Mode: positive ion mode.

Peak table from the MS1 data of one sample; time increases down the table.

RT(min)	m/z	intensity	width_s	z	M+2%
1.78	159.028	1.8e4	4	-	-
1.78	293.074	7.9e3	3	-	-
1.78	169.538	5.0e3	3	-	-
1.78	343.045	1.3e4	3	1	-
1.78	527.160	1.1e4	2	1	-
1.78	123.053	9.9e3	2	-	-
1.78	178.542	7.7e3	3	-	-
1.78	220.999	4.6e3	2	-	-
1.78	236.995	4.0e3	2	-	-
1.79	281.075	1.2e4	4	-	-
1.79	127.050	1.1e4	3	-	-
1.79	253.118	3.4e3	3	-	-
1.79	255.010	3.3e3	3	-	-
1.80	227.103	4.1e3	3	-	-
1.81	432.148	8.7e3	3	1	-
1.81	163.061	6.0e3	3	-	-
1.81	129.980	3.8e3	8	-	-
1.81	274.965	3.3e3	6	-	-
1.82	297.108	7.9e3	3	-	-
1.82	156.041	6.3e3	51	-	-
1.82	283.130	5.2e3	3	-	-
1.82	218.977	4.5e3	3	-	-
1.82	167.549	3.2e3	15	-	-
1.82	255.942	7.7e3	4	-	-
1.82	294.044	5.5e3	2	2	-
1.83	164.094	2.4e4	2	-	-
1.83	174.054	7.8e3	3	-	-
1.83	290.945	6.9e3	3	-	-
1.83	246.206	4.5e3	2	-	-
1.83	150.054	3.2e3	3	-	-
1.83	194.104	2.3e4	2	1	-
1.83	209.092	2.2e4	3	1	-
1.83	136.075	1.1e4	3	-	-
1.83	118.064	7.7e3	1	-	-
1.83	158.962	6.0e3	3	-	-
1.83	94.065	5.2e3	3	-	-
1.83	236.999	3.7e3	6	-	-
1.83	120.044	3.5e3	3	-	-
1.84	279.096	6.6e3	3	-	-
1.84	216.086	4.8e3	5	-	-
1.85	123.041	7.9e3	4	-	-
1.85	139.018	7.5e3	46	-	-
1.85	218.151	6.1e3	2	1	-
1.85	213.134	1.1e4	3	-	-
1.85	167.013	8.7e3	45	-	-
1.85	373.208	8.7e3	3	-	-
1.85	185.024	6.4e3	28	-	-
1.85	154.990	5.4e3	51	-	-
1.85	70.013	4.5e3	45	-	-
1.85	202.014	4.0e3	9	-	-
1.86	113.964	2.1e4	51	-	-
1.86	257.979	5.5e3	2	-	-
1.86	583.280	3.5e3	2	-	-
1.86	142.976	1.7e4	46	-	-
1.86	255.945	7.6e3	4	-	-
1.86	184.003	6.4e3	44	-	-
1.86	112.978	5.6e3	47	-	-
1.86	293.113	4.3e3	2	-	-
1.86	304.149	4.1e3	2	-	-
1.86	82.014	4.1e3	50	-	-
1.86	239.966	3.9e3	45	-	-
1.87	358.209	5.8e3	2	-	-
1.87	176.555	3.9e3	48	-	-
1.88	310.128	1.4e4	3	1	-
1.88	291.070	8.2e3	2	-	-
1.88	267.133	7.6e3	3	-	-
1.88	267.029	1.9e4	5	-	-
1.88	333.990	1.1e4	6	-	-
1.88	263.068	8.8e3	2	-	-
1.88	272.021	4.2e3	3	-	-
1.89	302.002	2.2e4	4	-	-
1.89	188.068	1.8e4	4	-	-
1.89	453.064	1.2e4	4	1	-
1.89	339.092	4.7e3	4	-	-
1.89	294.144	3.7e3	3	-	-
1.89	399.140	9.7e3	3	1	-
1.89	670.103	8.1e3	3	1	-
1.89	396.071	7.3e3	2	2	-
1.89	505.028	7.3e3	3	1	-
1.89	481.613	7.0e3	3	2	-
1.89	708.051	6.7e3	3	1	15
1.89	756.189	6.4e3	3	2	-
1.89	692.081	6.3e3	3	1	-
1.89	753.184	5.5e3	2	1	27
1.89	744.220	5.3e3	3	-	-
1.89	451.103	4.9e3	3	1	-
1.89	567.653	4.8e3	2	-	-
1.89	489.058	4.5e3	2	-	-
1.89	303.167	4.0e3	2	-	-
1.89	748.194	3.9e3	3	1	-
1.89	634.114	3.5e3	3	-	-
1.89	759.697	3.3e3	3	-	-
1.89	643.102	3.2e3	3	2	-
1.89	649.694	3.2e3	3	-	-
1.89	618.139	3.2e3	3	-	-
1.89	432.106	3.2e3	4	-	-
1.90	385.085	2.0e4	3	1	-
1.90	462.637	2.0e4	3	2	-
1.90	572.639	1.9e4	3	1	12
1.90	353.134	1.8e4	3	1	18
1.90	721.237	1.7e4	2	1	26
1.90	380.098	1.5e4	3	2	-
1.90	743.221	1.5e4	3	1	-
1.90	575.146	1.3e4	3	2	-
1.90	549.159	1.1e4	2	1	-
1.90	245.061	1.0e4	2	-	-
1.90	665.664	9.4e3	3	2	-
1.90	578.152	8.5e3	2	1	-
1.90	602.163	7.6e3	3	1	25
1.90	580.126	7.6e3	3	2	-
1.90	657.675	7.5e3	3	1	19
1.90	553.160	7.2e3	3	2	-
1.90	478.613	6.9e3	3	2	-
1.90	373.106	6.8e3	3	1	-
1.90	567.157	6.8e3	3	2	-
1.90	737.213	6.5e3	3	1	-
1.90	473.627	6.3e3	3	2	-
1.90	940.237	6.2e3	2	1	-
1.90	387.125	6.1e3	3	-	-
1.90	540.196	5.7e3	3	1	-
1.90	375.120	5.5e3	2	1	-
1.90	407.065	5.4e3	3	-	-
1.90	545.175	5.2e3	2	2	-
1.90	571.130	4.8e3	3	-	-
1.90	572.380	4.6e3	2	-	-
1.90	254.161	4.0e3	2	-	-
1.90	590.147	3.9e3	3	-	-
1.90	583.130	3.6e3	3	-	-
1.90	415.117	3.5e3	3	-	-
1.90	562.178	3.5e3	3	-	-
1.90	557.661	3.5e3	2	-	-
1.90	673.656	3.4e3	2	2	-
1.90	538.183	3.4e3	3	-	-
1.90	454.646	3.2e3	3	-	-
1.90	739.250	3.2e3	2	-	-
1.90	548.179	3.1e3	3	2	-
1.90	234.062	2.1e4	3	-	-
1.90	362.149	1.1e4	3	1	-
1.90	210.051	1.0e4	3	-	-
1.90	576.133	5.9e3	2	1	-
1.91	286.574	1.5e4	3	2	-
1.91	450.154	7.5e3	2	-	-
1.91	222.043	7.1e3	3	-	-
1.91	266.010	5.3e3	4	-	-
1.91	665.139	6.8e3	2	-	-
1.91	230.104	5.2e3	3	-	-
1.91	627.193	5.1e3	2	-	-
1.91	434.588	4.1e3	2	2	-
1.92	462.117	1.2e4	2	-	-
1.92	263.071	6.4e3	3	-	-
1.92	447.588	3.1e3	2	-	-
1.92	131.050	2.2e4	4	1	-
1.92	488.106	8.9e3	2	-	-
1.92	323.040	6.4e3	2	-	-
1.92	107.049	4.7e3	5	-	-
1.92	136.015	4.6e3	2	-	-
1.92	175.020	4.0e3	2	-	-
1.93	279.099	1.7e4	2	-	-
1.93	150.063	6.2e3	5	-	-
1.93	278.105	5.1e3	2	-	-
1.93	191.537	3.7e3	2	-	-
1.93	367.149	1.9e4	2	1	-
1.93	195.112	3.7e3	3	-	-
1.94	357.248	1.2e4	2	1	-
1.94	244.165	1.0e4	3	-	-
1.94	237.159	6.6e3	2	-	-
1.94	351.999	3.5e3	5	-	-
1.94	322.186	6.0e3	2	1	-
1.95	472.280	6.3e3	2	2	-
1.96	255.942	6.6e3	3	-	-
1.96	295.150	3.4e3	2	-	-
1.96	240.099	9.2e3	3	-	-
1.96	352.190	3.5e3	2	2	-
1.96	147.038	3.2e3	3	-	-
1.97	135.030	1.6e4	2	-	-
1.97	240.102	9.8e3	2	1	-
1.97	526.181	7.6e3	2	-	-
1.97	342.165	5.8e3	2	-	-
1.97	174.042	4.4e3	1	-	-
1.97	510.214	4.0e3	2	-	-
1.97	272.933	4.8e3	3	-	-
1.97	299.115	4.7e3	4	-	-
1.97	282.569	4.3e3	3	-	-
1.97	239.966	4.1e3	1	-	-
1.98	151.061	9.0e3	1	-	-
1.98	382.064	6.8e3	3	-	-
1.98	376.169	5.7e3	3	1	-
1.98	409.895	3.4e3	2	3	-
1.98	253.154	1.3e4	2	1	-
1.98	327.049	3.4e3	2	-	-
1.99	159.028	1.4e4	2	-	-
1.99	265.080	1.0e4	3	-	-
1.99	367.054	6.9e3	2	-	-
1.99	355.197	4.4e3	2	1	-
1.99	385.065	3.1e3	2	-	-
1.99	301.055	1.6e4	2	-	-
1.99	112.050	1.0e4	2	-	-
1.99	563.147	9.5e3	2	-	-
1.99	176.556	3.6e3	5	-	-
2.00	328.138	6.0e3	4	-	-
2.00	452.103	4.4e3	2	-	-
2.00	221.092	1.3e4	2	-	-
2.01	207.151	6.8e3	1	-	-
2.01	159.969	5.2e3	23	-	-
2.01	257.979	5.2e3	6	-	-
2.01	136.062	3.8e3	10	-	-
2.01	167.549	3.4e3	10	-	-
2.01	274.965	3.2e3	6	-	-
2.02	198.939	1.8e4	1	-	-
2.02	273.953	1.1e4	15	-	-
2.02	141.001	1.1e4	23	-	-
2.02	231.907	8.6e3	19	-	-
2.02	100.111	8.4e3	1	-	-
2.02	350.833	8.4e3	2	-	-
2.02	337.201	6.8e3	2	-	-
2.02	101.950	4.9e3	15	-	-
2.02	86.095	3.7e3	1	-	-
2.02	216.951	3.7e3	1	-	-
2.02	122.097	3.3e3	2	-	-
2.02	423.139	3.3e3	1	-	-
2.02	141.959	1.6e4	23	-	-
2.02	228.134	1.2e4	2	1	-
2.02	291.068	9.6e3	2	-	-
2.02	153.040	8.8e3	2	-	-
2.02	330.165	8.2e3	2	-	-
2.02	236.070	7.5e3	7	-	-
2.02	218.151	5.7e3	7	-	-
2.02	202.014	4.2e3	9	-	-
2.03	255.945	9.5e3	9	-	-
2.03	403.716	4.9e3	2	-	-
2.04	255.942	9.8e3	4	-	-
2.04	446.197	6.7e3	2	2	-
2.04	324.058	5.8e3	2	-	-
2.04	297.802	5.4e3	2	-	-
2.04	218.977	4.5e3	6	-	-
2.04	233.149	4.2e3	2	-	-
2.04	236.995	4.0e3	3	-	-
2.04	203.033	4.0e3	17	-	-
2.04	110.009	1.9e4	23	-	-
2.04	245.128	8.9e3	2	-	-
2.04	220.023	3.6e3	3	-	-
2.04	283.127	3.3e3	1	-	-
2.05	298.129	1.8e4	3	1	-
2.05	128.019	1.6e4	9	-	-
2.05	129.979	4.1e3	21	-	-
2.05	375.119	3.3e3	2	-	-
2.05	247.128	1.8e4	1	-	-
2.05	187.098	9.9e3	2	-	-
2.05	201.123	6.6e3	3	1	-
2.05	290.945	5.8e3	18	-	-
2.05	262.107	5.2e3	3	-	-
2.05	229.118	4.9e3	2	-	-
2.05	216.089	4.6e3	4	-	-
2.05	195.964	3.9e3	9	-	-
2.05	246.145	3.6e3	2	-	-
2.06	137.045	1.3e4	2	-	-
2.06	234.116	3.5e3	2	-	-
2.06	273.058	2.1e4	2	-	-
2.06	182.081	6.3e3	3	-	-
2.06	243.133	5.3e3	3	-	-
2.06	79.019	4.6e3	23	-	-
2.06	494.310	4.1e3	2	-	-
2.06	320.108	4.1e3	3	-	-
2.07	358.696	2.3e4	2	-	-
2.07	342.093	8.3e3	2	1	-
2.07	276.181	5.7e3	1	-	-
2.07	502.251	5.3e3	2	1	-
2.07	377.669	4.8e3	2	-	-
2.07	248.059	4.6e3	6	-	-
2.07	321.057	8.2e3	2	2	-
2.07	603.151	5.4e3	2	-	-
2.07	492.111	5.2e3	2	-	-
2.07	198.942	3.4e3	3	-	-
2.08	205.097	8.7e3	2	-	-
2.08	158.962	5.8e3	19	-	-
2.09	236.070	6.0e3	2	-	-
2.09	427.140	4.7e3	2	1	-
2.09	272.936	6.2e3	2	-	-
2.10	302.195	4.0e3	2	1	-
2.10	321.550	3.4e3	3	-	-
2.10	172.309	2.4e4	2	-	-
2.10	564.133	2.0e4	2	1	-
2.10	301.545	1.4e4	3	2	-
2.10	604.138	5.3e3	3	1	-
2.10	148.110	4.8e3	2	-	-
2.10	602.078	4.2e3	3	-	-
2.10	307.095	3.2e3	2	-	-
2.11	181.072	7.0e3	2	-	-
2.11	203.139	5.9e3	2	-	-
2.11	344.181	3.2e3	3	-	-
2.11	209.129	1.8e4	2	1	-
2.11	138.542	1.1e4	1	-	-
2.11	129.537	1.1e4	2	-	-
2.11	202.108	1.1e4	1	-	-
2.11	150.051	1.0e4	2	-	-
2.11	218.106	9.9e3	1	1	-
2.11	299.092	7.7e3	2	-	-
2.11	221.120	7.4e3	2	-	-
2.11	377.534	6.6e3	1	-	-
2.11	195.122	4.1e3	2	-	-
2.11	377.863	3.5e3	3	-	-
2.12	276.075	8.2e3	2	-	-
2.12	170.080	6.7e3	2	-	-
2.12	691.377	4.2e3	2	1	-
2.13	132.102	6.3e3	3	-	-
2.13	298.042	5.7e3	9	-	-
2.13	588.143	4.6e3	2	1	-
2.13	367.706	4.5e3	3	-	-
2.13	233.149	1.5e4	2	-	-
2.13	189.122	1.2e4	2	1	-
2.13	229.155	1.1e4	2	-	-
2.13	225.161	8.7e3	2	-	-
2.13	143.118	7.2e3	2	1	-
2.13	645.233	5.8e3	2	1	-
2.13	275.104	3.8e3	2	-	-
2.13	136.075	3.8e3	3	-	-
2.14	237.121	6.7e3	2	-	-
2.14	385.114	6.4e3	2	1	-
2.14	70.013	5.3e3	22	-	-
2.15	461.249	4.1e3	2	-	-
2.15	201.122	1.0e4	2	1	-
2.15	154.990	5.8e3	24	-	-
2.16	130.967	1.4e4	22	-	-
2.16	367.196	1.1e4	2	1	-
2.16	295.091	7.7e3	2	-	-
2.16	279.096	7.1e3	2	-	-
2.16	165.047	6.9e3	23	-	-
2.16	128.019	1.4e4	10	-	-
2.16	160.987	1.3e4	23	-	-
2.16	223.109	9.6e3	2	-	-
2.16	198.939	3.8e3	9	-	-
2.16	195.960	3.4e3	10	-	-
2.16	220.023	3.2e3	3	-	-
2.17	177.955	8.1e3	20	-	-
2.17	272.933	6.6e3	4	-	-
2.17	218.977	4.8e3	5	-	-
2.17	330.165	4.6e3	1	-	-
2.17	202.015	4.4e3	7	-	-
2.17	232.154	4.4e3	1	-	-
2.17	147.035	3.7e3	21	-	-
2.17	401.211	1.2e4	2	3	-
2.17	191.118	1.1e4	2	-	-
2.17	228.134	1.1e4	2	-	-
2.17	118.122	6.0e3	16	-	-
2.17	176.554	4.0e3	9	-	-
2.17	168.025	3.7e3	18	-	-
2.17	195.965	3.5e3	6	-	-
2.18	390.205	1.5e4	2	3	-
2.18	149.108	1.5e4	2	1	-
2.18	584.797	3.6e3	2	2	-
2.19	145.064	1.3e4	2	-	-
2.19	225.124	1.1e4	2	-	-
2.19	305.126	7.2e3	2	-	-
2.19	302.123	6.8e3	2	-	-
2.19	249.155	6.5e3	3	-	-
2.19	421.531	5.7e3	2	3	-
2.19	170.129	3.9e3	2	-	-
2.19	371.227	1.3e4	2	1	-
2.19	368.119	9.4e3	2	1	-
2.19	190.086	8.1e3	2	-	-
2.19	302.413	5.2e3	2	-	-
2.19	115.054	4.5e3	2	-	-
2.19	490.779	3.7e3	3	2	-
2.19	302.662	3.2e3	2	-	-
2.20	306.144	7.2e3	2	-	-
2.20	195.151	5.6e3	2	-	-
2.20	323.176	3.2e3	2	-	-
2.20	207.110	5.1e3	2	-	-
2.20	266.033	4.2e3	2	-	-
2.21	257.975	8.5e3	3	-	-
2.21	308.955	4.2e3	3	-	-
2.21	543.276	1.6e4	2	1	-
2.21	274.968	3.3e3	3	-	-
2.22	225.004	1.2e4	3	-	-
2.22	334.160	5.4e3	1	1	-
2.22	82.014	4.8e3	23	-	-
2.22	297.169	1.7e4	2	2	-
2.22	232.154	1.6e4	2	-	-
2.22	903.334	5.0e3	3	-	-
2.22	183.148	3.7e3	2	-	-
2.22	446.261	3.3e3	2	1	-
2.23	158.028	2.3e4	24	-	-
2.23	213.161	3.2e3	3	-	-
2.23	257.161	1.9e4	3	-	-
2.23	517.262	1.4e4	2	1	-
2.23	384.185	9.7e3	3	2	-
2.23	340.221	9.0e3	3	1	-
2.23	729.410	5.7e3	3	1	-
2.23	151.035	5.6e3	19	-	-
2.23	630.340	4.9e3	2	-	-
2.23	356.206	3.8e3	3	2	-
2.24	485.359	1.2e4	2	1	-
2.24	279.092	6.1e3	4	-	-
2.24	139.122	3.3e3	2	-	-
2.24	195.149	1.6e4	2	-	-
2.25	298.097	1.8e4	5	1	-
2.25	399.234	9.1e3	2	-	-
2.25	314.971	7.7e3	3	-	-
2.25	218.151	6.8e3	11	-	-
2.25	199.552	4.2e3	2	-	-
